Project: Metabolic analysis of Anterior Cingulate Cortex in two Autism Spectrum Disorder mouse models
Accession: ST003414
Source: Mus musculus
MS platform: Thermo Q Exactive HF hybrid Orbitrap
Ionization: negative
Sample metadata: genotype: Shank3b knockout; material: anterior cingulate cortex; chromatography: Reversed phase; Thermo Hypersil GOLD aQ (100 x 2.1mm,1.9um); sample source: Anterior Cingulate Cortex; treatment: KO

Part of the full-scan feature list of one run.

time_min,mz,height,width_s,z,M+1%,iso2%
1.46,423.057,1.4e5,8,-,-,-
1.46,549.902,1.4e5,11,-,-,-
1.46,483.943,1.3e5,9,-,-,-
1.46,498.919,1.2e5,9,-,-,-
1.46,569.993,1.2e5,7,-,-,-
1.46,480.986,1.1e5,10,-,-,-
1.46,422.931,1.1e5,7,-,-,-
1.46,375.035,1.1e5,10,-,-,-
1.47,414.957,8.4e5,15,-,-,-
1.47,430.931,7.1e5,13,-,-,-
1.47,334.949,5.4e5,18,1,34,22
1.47,243.076,5.3e5,14,-,-,-
1.47,294.961,4.4e5,11,-,-,-
1.47,318.974,3.3e5,20,-,-,-
1.47,278.988,2.4e5,10,-,-,-
1.47,394.936,1.3e5,6,-,-,-
1.49,157.028,2.5e5,7,-,-,-
1.49,156.958,2.0e5,11,-,-,-
1.51,319.936,1.6e5,17,-,-,-
1.52,316.980,9.3e5,21,-,-,-
1.52,141.049,2.4e5,9,-,-,-
1.52,607.892,1.5e5,15,-,-,-
1.53,236.041,2.2e5,7,-,-,-
1.53,235.043,1.3e5,6,-,-,-
1.54,292.035,2.2e5,12,-,-,-
1.54,417.913,1.7e5,14,1,25,-
1.54,303.962,1.5e5,18,-,-,-
1.54,318.938,1.3e5,16,-,-,-
1.54,608.890,1.3e5,13,-,-,-
1.55,235.988,1.5e5,3,-,-,-
1.55,235.905,1.2e5,4,-,-,-
1.55,591.918,1.1e5,12,-,-,-
1.55,222.135,7.3e5,49,1,10,-
1.57,271.998,1.1e5,25,-,-,-
1.57,118.927,1.1e5,10,-,-,-
1.58,193.024,3.1e5,5,-,-,-
1.58,235.910,2.6e5,6,-,-,-
1.58,467.895,1.6e5,13,-,-,-
1.58,208.998,1.1e5,5,-,-,-
1.59,483.118,1.1e5,12,-,-,-
1.60,451.091,2.6e5,16,1,24,-
1.60,111.043,1.5e5,5,-,-,-
1.60,112.986,1.4e5,6,-,-,-
1.60,270.004,3.2e5,30,-,-,-
1.60,245.030,1.9e5,5,-,-,-
1.60,261.004,1.6e5,4,-,-,-
1.60,419.065,1.4e5,5,-,-,-
1.60,509.914,1.3e5,19,-,-,-
1.61,510.912,1.3e5,19,-,-,-
1.62,212.911,1.1e5,29,-,-,-
1.63,322.059,2.1e5,27,-,-,-
1.63,235.041,1.6e5,3,-,-,-
1.63,235.913,1.2e5,3,-,-,-
1.64,236.038,2.6e5,8,-,-,-
1.66,235.907,2.7e5,7,-,-,-
1.66,213.909,2.2e5,29,-,-,-
1.66,110.999,1.7e5,9,-,-,-
1.66,321.061,1.1e5,24,-,-,-
1.66,210.946,1.1e5,11,-,-,-
1.67,508.916,1.1e5,17,-,-,-
1.68,235.039,1.4e5,8,-,-,-
1.68,234.987,1.3e5,6,-,-,-
1.69,346.057,6.0e5,22,-,-,-
1.69,230.047,5.7e5,8,1,7,-
1.69,246.021,5.4e5,7,1,9,9
1.69,116.906,1.3e5,5,-,-,-
1.71,286.983,1.5e5,14,-,-,-
1.71,335.052,1.1e5,6,-,-,-
1.72,287.981,2.1e5,13,-,-,-
1.73,407.008,1.1e5,9,-,-,-
1.73,324.007,5.9e5,10,-,-,-
1.74,210.008,2.5e5,9,-,-,-
1.74,236.043,2.0e5,5,-,-,-
1.74,263.985,1.9e5,10,-,-,-
1.74,326.001,2.2e5,10,-,-,-
1.75,264.983,3.0e5,10,-,-,-
1.75,150.040,2.5e5,9,-,-,-
1.75,235.043,1.6e5,4,-,-,-
1.76,310.989,1.5e5,10,-,-,-
1.78,234.908,1.4e5,3,-,-,-
1.78,235.038,1.4e5,6,-,-,-
1.78,235.910,2.8e5,15,-,-,-
1.78,289.046,1.2e5,24,-,-,-
1.79,234.911,1.7e5,32,-,-,-
1.80,283.069,1.9e5,15,-,-,-
1.80,339.074,1.2e5,19,-,-,-
1.81,116.951,2.0e5,4,-,-,-
1.84,234.915,1.2e5,7,-,-,-
1.84,378.099,2.7e5,20,-,-,-
1.85,235.985,2.4e5,17,-,-,-
1.85,235.988,2.1e5,21,-,-,-
1.85,234.989,1.6e5,24,-,-,-
1.85,235.045,1.2e5,6,-,-,-
1.85,290.044,2.1e5,25,-,-,-
1.85,234.989,1.4e5,33,-,-,-
1.87,242.079,7.9e5,13,1,10,-
1.87,278.044,1.8e5,8,-,-,-
1.87,394.983,1.2e5,6,-,-,-
1.88,469.102,2.2e5,18,-,-,-
1.88,218.023,2.0e5,9,-,-,-
1.89,356.029,5.5e5,10,-,-,-
1.89,262.070,2.6e5,10,-,-,-
1.89,297.006,1.9e5,10,-,-,-
1.89,357.027,1.1e6,11,-,-,-
1.91,135.025,3.3e5,3,-,-,-
1.91,116.925,1.1e5,5,-,-,-
1.92,215.011,6.2e5,799,-,-,-
1.92,233.009,1.2e5,10,-,-,-
1.93,119.051,7.9e5,10,-,-,-
1.93,135.059,5.9e5,5,-,-,-
1.93,296.008,2.3e5,10,-,-,-
1.93,432.047,1.9e5,7,-,-,-
1.93,240.871,1.6e5,25,-,-,-
1.93,343.011,1.3e5,8,-,-,-
1.93,151.017,1.2e5,10,-,-,-
1.93,163.041,3.3e5,11,1,14,-
1.94,135.060,7.9e5,3,-,-,-
1.94,116.952,2.3e5,7,-,-,-
1.94,358.024,1.8e5,10,-,-,-
1.95,309.026,2.3e5,9,-,-,-
1.95,135.041,1.9e5,3,-,-,-
1.95,135.044,1.3e5,3,-,-,-
1.95,354.062,1.3e5,7,-,-,-
1.96,338.088,2.0e5,7,-,-,-
1.96,372.026,1.6e5,7,-,-,-
1.96,135.020,1.1e5,4,-,-,-
1.96,135.002,7.4e5,4,-,-,-
1.96,217.035,3.2e5,12,-,-,-
1.96,433.045,3.1e5,8,1,29,-
1.96,373.023,1.7e5,8,-,-,-
1.96,449.040,1.3e5,6,-,-,-
1.96,349.948,1.1e5,12,-,-,-
1.96,509.063,1.1e5,7,-,-,-
1.97,151.059,4.0e5,2,-,-,-
1.97,293.053,3.7e5,10,1,11,-
1.97,223.949,2.3e5,12,-,-,-
1.97,224.947,2.2e5,12,-,-,-
1.97,235.988,1.9e5,2,-,-,-
1.97,180.110,1.6e5,9,-,-,-
1.97,235.039,1.5e5,12,-,-,-
1.97,193.964,1.3e5,102,-,-,-
1.97,488.952,1.2e5,13,-,-,-
1.97,180.077,1.1e5,4,-,-,-
1.97,151.034,2.8e5,9,-,-,-
1.97,116.932,2.7e5,6,-,-,-
1.97,487.954,2.2e5,13,-,-,-
1.97,333.974,1.8e5,14,-,-,-
1.97,429.928,1.2e5,13,-,-,-
1.97,405.002,1.1e5,8,-,-,-
1.97,237.872,1.1e5,19,-,-,-
1.98,135.038,5.0e5,9,1,11,31
1.98,135.021,1.6e5,6,-,-,-
1.98,116.934,1.3e5,2,-,-,-
1.98,234.914,1.2e5,2,-,-,-
1.98,238.871,1.1e5,24,-,-,-
1.99,152.024,4.8e5,9,-,-,-
1.99,207.981,3.0e5,12,-,-,-
1.99,409.991,1.1e5,9,-,-,-
1.99,235.957,2.4e5,4,-,-,-
1.99,236.042,2.2e5,6,-,-,-
1.99,248.957,1.1e5,10,-,-,-
1.99,180.112,1.1e5,2,-,-,-
2.00,328.984,4.5e5,10,1,14,-
2.00,343.983,2.3e5,8,-,-,-
2.00,403.007,2.2e5,8,-,-,-
2.00,267.965,1.6e5,10,-,-,-
2.00,232.963,1.3e5,9,-,-,-
2.00,136.029,1.0e6,11,-,-,-
2.00,284.268,9.2e5,773,-,-,-
2.00,428.931,3.2e5,14,-,-,-
2.00,206.983,3.0e5,12,-,-,-
2.00,133.016,2.6e5,9,-,-,-
2.00,388.009,2.2e5,9,-,-,-
2.00,312.988,2.1e5,13,-,-,-
2.00,116.907,2.0e5,4,-,-,-
2.00,446.941,1.3e5,13,1,38,-
2.00,134.024,1.2e5,11,-,-,-
2.01,311.992,7.0e5,12,-,-,-
2.01,427.933,2.8e5,12,-,-,-
2.01,217.022,1.9e5,11,-,-,-
2.01,310.994,5.4e5,12,-,-,-
2.01,387.012,2.0e5,8,-,-,-
2.01,426.935,1.3e5,14,-,-,-
2.01,237.955,1.2e5,11,-,-,-
2.01,332.976,1.1e5,15,-,-,-
2.02,117.056,4.6e5,6,-,-,-
2.02,404.004,3.5e5,8,-,-,-
2.02,252.974,2.4e5,12,-,-,-
2.02,309.048,2.1e5,9,-,-,-
2.02,208.978,1.3e5,12,-,-,-
2.02,254.966,2.4e5,12,-,-,-
2.04,135.026,3.7e5,5,-,-,-
2.04,151.059,3.5e5,2,-,-,-
2.04,150.019,2.3e5,12,-,-,-
2.05,235.988,1.7e5,5,-,-,-
2.06,116.932,2.7e5,2,-,-,-
2.07,135.038,3.3e5,5,1,15,-
2.07,205.036,1.1e5,12,-,-,-
2.08,236.037,2.6e5,13,-,-,-
2.08,379.102,1.7e5,6,-,-,-
